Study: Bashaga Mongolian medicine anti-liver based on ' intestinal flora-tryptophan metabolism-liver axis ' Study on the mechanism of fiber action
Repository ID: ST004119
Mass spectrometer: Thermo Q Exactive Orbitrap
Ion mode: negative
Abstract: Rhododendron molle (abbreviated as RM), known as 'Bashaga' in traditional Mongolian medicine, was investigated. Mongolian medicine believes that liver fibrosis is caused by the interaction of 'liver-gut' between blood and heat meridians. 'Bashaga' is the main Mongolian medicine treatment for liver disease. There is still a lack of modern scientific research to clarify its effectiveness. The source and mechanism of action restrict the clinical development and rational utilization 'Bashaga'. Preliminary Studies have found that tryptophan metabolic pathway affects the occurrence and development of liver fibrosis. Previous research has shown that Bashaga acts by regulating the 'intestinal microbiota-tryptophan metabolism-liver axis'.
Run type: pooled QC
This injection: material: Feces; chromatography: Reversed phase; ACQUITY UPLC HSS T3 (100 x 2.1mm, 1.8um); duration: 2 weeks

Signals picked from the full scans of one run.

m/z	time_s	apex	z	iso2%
228.0510	160	1.2e5	-	-
229.1190	160	1.1e5	-	-
333.0289	160	1.0e5	-	-
103.0388	160	1.0e5	-	-
179.0376	160	9.9e4	-	-
317.1355	160	9.9e4	-	-
237.0437	160	9.3e4	-	-
320.0892	160	8.2e4	-	-
201.0399	160	8.2e4	-	-
219.0869	160	7.9e4	-	-
261.0618	160	7.4e4	-	-
342.1669	160	7.3e4	-	-
245.0666	160	7.1e4	-	-
306.0655	160	6.9e4	-	-
276.0550	160	6.8e4	-	-
279.1350	160	6.7e4	-	-
328.0520	160	6.3e4	-	-
334.0604	160	6.3e4	-	-
309.1097	160	5.9e4	-	-
288.1091	160	5.4e4	-	-
259.0825	160	4.5e4	-	-
327.1675	160	4.0e4	-	-
164.0708	162	4.3e5	-	-
246.0983	162	3.6e5	-	-
215.0016	162	3.4e5	-	-
357.0796	162	3.1e5	-	-
230.9598	162	2.9e5	-	-
188.0921	162	2.9e5	-	-
295.0857	162	2.5e5	-	-
271.0937	162	2.0e5	-	-
334.1410	162	2.0e5	-	-
358.1986	162	2.0e5	-	-
310.0021	162	1.7e5	-	-
243.0508	162	1.6e5	-	-
226.0717	162	1.6e5	-	-
284.0598	162	1.6e5	-	-
277.1194	162	1.6e5	-	-
230.1031	162	1.5e5	-	-
279.0546	162	1.5e5	-	-
193.0169	162	1.3e5	-	-
175.0604	162	1.3e5	-	-
218.0124	162	1.2e5	-	-
249.0438	162	1.1e5	-	-
223.0644	162	1.1e5	-	-
374.0185	162	1.0e5	-	-
216.0127	162	1.0e5	-	-
143.0339	162	9.7e4	-	-
244.1191	162	9.7e4	-	-
353.1361	162	9.1e4	-	-
292.0498	162	7.2e4	-	-
282.1096	162	6.4e4	-	-
375.0758	162	6.4e4	-	-
337.0600	162	6.0e4	-	-
261.0980	162	5.3e4	-	-
241.1190	162	5.1e4	-	-
303.0549	162	4.1e4	-	-
429.0971	162	3.6e4	-	-
305.1606	164	4.3e5	1	-
231.1347	164	4.2e5	-	-
258.0983	164	3.8e5	-	-
281.0990	164	3.5e5	-	-
258.1459	164	3.1e5	-	-
244.1302	164	2.9e5	-	-
217.1189	164	2.6e5	-	-
178.0502	164	2.0e5	-	-
269.1144	164	1.9e5	-	-
150.0551	164	1.7e5	-	-
251.0597	164	1.7e5	-	-
299.1249	164	1.7e5	-	-
307.1763	164	1.6e5	-	-
277.1292	164	1.5e5	-	-
289.0501	164	1.4e5	-	-
321.1554	164	1.2e5	-	-
213.0877	164	1.2e5	-	-
265.0388	164	1.1e5	-	-
312.1200	164	9.6e4	-	-
256.0827	164	9.4e4	-	-
225.0877	164	9.4e4	-	-
229.0827	164	8.8e4	-	-
286.0930	164	8.4e4	-	-
297.1093	164	7.7e4	-	-
185.0449	164	6.8e4	-	-
270.0985	164	6.7e4	-	-
301.0499	164	6.3e4	-	-
255.0543	164	6.2e4	-	-
341.1353	164	5.8e4	-	-
345.1777	164	5.5e4	-	-
169.0497	164	5.3e4	-	-
233.1028	166	5.3e5	-	-
231.0871	166	5.0e5	-	-
187.1081	166	4.7e5	-	-
227.1397	166	4.4e5	-	-
275.1138	166	3.6e5	-	-
273.1345	166	3.3e5	-	-
253.1193	166	3.1e5	-	-
201.1238	166	3.1e5	-	-
245.0122	166	2.6e5	-	-
299.0807	166	2.2e5	-	-
152.0343	166	2.0e5	-	-
200.0923	166	1.9e5	-	-
230.0125	166	1.3e5	-	-
431.0941	166	1.1e5	-	-
191.0377	166	9.8e4	-	-
217.0713	166	8.5e4	-	-
315.0655	166	8.1e4	-	-
363.0756	166	6.8e4	-	-
205.1077	166	6.2e4	-	-
315.1674	166	5.7e4	-	-
273.0553	166	5.1e4	-	-
316.0495	166	4.9e4	-	-
310.1411	166	4.0e4	-	-
189.0761	168	4.7e5	-	-
368.0988	168	4.2e5	-	-
214.1081	168	3.0e5	-	-
215.0379	168	2.7e5	-	-
302.1722	168	2.1e5	-	-
202.1079	168	1.4e5	-	-
229.0173	168	1.4e5	-	-
372.2140	168	1.4e5	-	-
288.1567	168	1.3e5	-	-
272.1618	168	1.3e5	-	-
273.0982	168	1.3e5	-	-
187.0968	168	1.2e5	-	-
387.1884	168	9.3e4	-	-
251.1035	168	9.1e4	-	-
159.0653	168	8.8e4	-	-
246.0441	168	7.6e4	-	-
216.1237	168	6.6e4	-	-
784.1500	168	6.2e4	-	-
328.1879	168	5.8e4	-	-
197.0448	168	5.6e4	-	-
408.1776	168	5.5e4	-	-
314.1247	168	5.5e4	-	-
268.0828	168	5.2e4	-	-
290.1148	168	5.1e4	-	-
280.0825	168	4.9e4	-	-
331.1511	168	4.9e4	-	-
124.0392	170	4.0e5	-	-
219.1234	170	3.3e5	-	-
293.0703	170	2.3e5	-	-
285.0551	170	2.3e5	-	-
293.1509	170	1.7e5	-	-
221.0928	170	1.6e5	-	-
321.0651	170	1.6e5	-	-
166.0501	170	1.5e5	-	-
395.1709	170	1.5e5	-	-
269.0780	170	1.4e5	-	-
261.0075	170	1.4e5	-	-
240.0511	170	1.3e5	-	-
201.0221	170	1.2e5	-	-
397.2228	170	1.2e5	-	-
338.0887	170	1.2e5	-	-
319.1399	170	1.1e5	-	-
228.0874	170	1.1e5	-	-
159.0311	170	1.1e5	-	-
222.0767	170	9.0e4	-	-
236.0561	170	9.0e4	-	-
317.1246	170	8.1e4	-	-
317.0337	170	8.1e4	-	-
285.1457	170	7.5e4	-	-
443.2286	170	7.4e4	-	-
224.0561	170	7.3e4	-	-
263.1500	170	6.9e4	-	-
312.1093	170	6.4e4	-	-
273.1456	170	6.2e4	-	-
341.1830	170	5.6e4	-	-
267.0910	172	5.0e5	-	-
297.0661	172	4.2e5	-	-
284.1140	172	4.1e5	-	-
179.0342	172	3.6e5	-	-
254.0670	172	3.3e5	-	-
228.0333	172	2.6e5	-	-
311.1250	172	2.2e5	-	-
303.1561	172	2.1e5	-	-
365.1362	172	1.7e5	-	-
309.1459	172	1.3e5	-	-
326.2087	172	1.3e5	-	-
519.1440	172	1.3e5	-	-
229.0714	172	1.2e5	-	-
284.1618	172	1.2e5	-	-
292.0836	172	9.6e4	-	-
319.0492	172	9.5e4	-	-
290.0707	172	8.8e4	-	-
310.0934	172	8.6e4	-	-
242.1031	172	8.5e4	-	-
218.1109	172	8.1e4	-	-
256.1191	172	7.6e4	-	-
210.0767	172	6.9e4	-	-
361.1621	172	6.7e4	-	-
306.1096	172	6.6e4	-	-
293.0784	172	6.4e4	-	-
477.1799	172	6.2e4	-	-
109.0395	172	5.9e4	-	-
212.0923	172	5.8e4	-	-
224.0197	172	5.7e4	-	-
322.0944	172	4.8e4	-	-
179.9355	172	3.9e4	-	-
323.1614	175	3.7e5	-	-
232.1089	175	2.4e5	-	-
216.0873	175	2.3e5	-	-
